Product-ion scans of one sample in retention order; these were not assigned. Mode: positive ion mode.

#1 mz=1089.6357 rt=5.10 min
	x 183.150, RelativeIntensity 43
	x 198.125, RelativeIntensity 20
	x 211.142, RelativeIntensity 30
	x 226.118, RelativeIntensity 100
	x 323.172, RelativeIntensity 24
	x 340.161, RelativeIntensity 19
	x 354.176, RelativeIntensity 17
	x 410.238, RelativeIntensity 23
	x 436.255, RelativeIntensity 22
	x 624.379, RelativeIntensity 19

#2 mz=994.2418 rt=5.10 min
	x 110.072, RelativeIntensity 21
	x 183.149, RelativeIntensity 54
	x 198.123, RelativeIntensity 25
	x 211.143, RelativeIntensity 54
	x 226.119, RelativeIntensity 100
	x 323.169, RelativeIntensity 29
	x 354.177, RelativeIntensity 30
	x 436.252, RelativeIntensity 28
	x 624.370, RelativeIntensity 22
	x 640.378, RelativeIntensity 21

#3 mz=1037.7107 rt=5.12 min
	x 115.086, RelativeIntensity 21
	x 183.147, RelativeIntensity 64
	x 211.143, RelativeIntensity 36
	x 226.119, RelativeIntensity 100
	x 268.164, RelativeIntensity 20
	x 323.174, RelativeIntensity 25
	x 339.202, RelativeIntensity 21
	x 354.173, RelativeIntensity 20
	x 436.263, RelativeIntensity 26
	x 511.289, RelativeIntensity 20

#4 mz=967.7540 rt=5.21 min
	x 169.131, RelativeIntensity 21
	x 183.147, RelativeIntensity 35
	x 198.120, RelativeIntensity 23
	x 211.145, RelativeIntensity 41
	x 217.131, RelativeIntensity 31
	x 226.119, RelativeIntensity 100
	x 245.127, RelativeIntensity 20
	x 323.173, RelativeIntensity 29
	x 436.257, RelativeIntensity 32
	x 438.300, RelativeIntensity 25

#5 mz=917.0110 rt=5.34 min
	x 183.152, RelativeIntensity 23
	x 205.116, RelativeIntensity 25
	x 211.143, RelativeIntensity 31
	x 226.119, RelativeIntensity 100
	x 327.165, RelativeIntensity 27
	x 354.179, RelativeIntensity 39
	x 507.227, RelativeIntensity 27
	x 511.290, RelativeIntensity 35
	x 640.386, RelativeIntensity 22
	x 663.400, RelativeIntensity 25

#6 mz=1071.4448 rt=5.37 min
	x 183.150, RelativeIntensity 61
	x 198.121, RelativeIntensity 39
	x 211.144, RelativeIntensity 42
	x 226.120, RelativeIntensity 100
	x 323.168, RelativeIntensity 31
	x 436.256, RelativeIntensity 32
	x 453.246, RelativeIntensity 29
	x 470.243, RelativeIntensity 34
	x 507.226, RelativeIntensity 29
	x 624.367, RelativeIntensity 32

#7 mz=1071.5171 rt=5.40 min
	x 183.148, RelativeIntensity 32
	x 198.121, RelativeIntensity 21
	x 211.140, RelativeIntensity 40
	x 217.135, RelativeIntensity 21
	x 226.119, RelativeIntensity 100
	x 323.177, RelativeIntensity 30
	x 327.165, RelativeIntensity 26
	x 354.178, RelativeIntensity 30
	x 453.246, RelativeIntensity 27
	x 624.371, RelativeIntensity 25

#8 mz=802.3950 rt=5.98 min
	x 188.090, RelativeIntensity 16
	x 220.036, RelativeIntensity 17
	x 337.274, RelativeIntensity 100
	x 337.319, RelativeIntensity 14
	x 338.283, RelativeIntensity 13
	x 350.151, RelativeIntensity 16
	x 538.292, RelativeIntensity 17
	x 556.302, RelativeIntensity 90
	x 557.313, RelativeIntensity 15
	x 766.372, RelativeIntensity 14

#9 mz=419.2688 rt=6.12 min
	x 211.099, RelativeIntensity 24
	x 229.111, RelativeIntensity 26
	x 230.121, RelativeIntensity 4
	x 247.122, RelativeIntensity 65
	x 248.128, RelativeIntensity 10
	x 265.132, RelativeIntensity 100
	x 266.134, RelativeIntensity 12
	x 267.135, RelativeIntensity 4
	x 274.930, RelativeIntensity 3
	x 283.144, RelativeIntensity 15

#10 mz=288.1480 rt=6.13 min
	x 85.065, RelativeIntensity 7
	x 177.057, RelativeIntensity 8
	x 189.982, RelativeIntensity 7
	x 211.099, RelativeIntensity 8
	x 229.111, RelativeIntensity 24
	x 247.120, RelativeIntensity 57
	x 248.123, RelativeIntensity 10
	x 265.133, RelativeIntensity 100
	x 266.130, RelativeIntensity 10
	x 283.141, RelativeIntensity 17

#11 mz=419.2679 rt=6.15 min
	x 95.085, RelativeIntensity 8
	x 211.101, RelativeIntensity 14
	x 215.026, RelativeIntensity 10
	x 229.112, RelativeIntensity 18
	x 230.117, RelativeIntensity 8
	x 247.120, RelativeIntensity 73
	x 248.119, RelativeIntensity 10
	x 265.133, RelativeIntensity 100
	x 266.141, RelativeIntensity 8
	x 339.222, RelativeIntensity 14

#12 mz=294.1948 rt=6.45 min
	x 131.001, RelativeIntensity 32
	x 149.011, RelativeIntensity 29
	x 167.024, RelativeIntensity 54
	x 185.037, RelativeIntensity 10
	x 223.050, RelativeIntensity 33
	x 239.132, RelativeIntensity 29
	x 257.142, RelativeIntensity 47
	x 275.153, RelativeIntensity 100
	x 276.159, RelativeIntensity 15
	x 277.161, RelativeIntensity 9

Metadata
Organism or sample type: Homo sapiens
Acquired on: maXis
Study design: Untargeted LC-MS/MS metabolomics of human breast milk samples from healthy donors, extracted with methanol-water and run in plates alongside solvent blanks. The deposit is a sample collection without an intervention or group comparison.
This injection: clinical group: healthy; method: positive ESI, C18 RP-UPLC, maXis Impact, 5 uL injection; extract: methanol-water (4:1); material: breast milk
Tags: breast milk, GNPS, SEED CMI
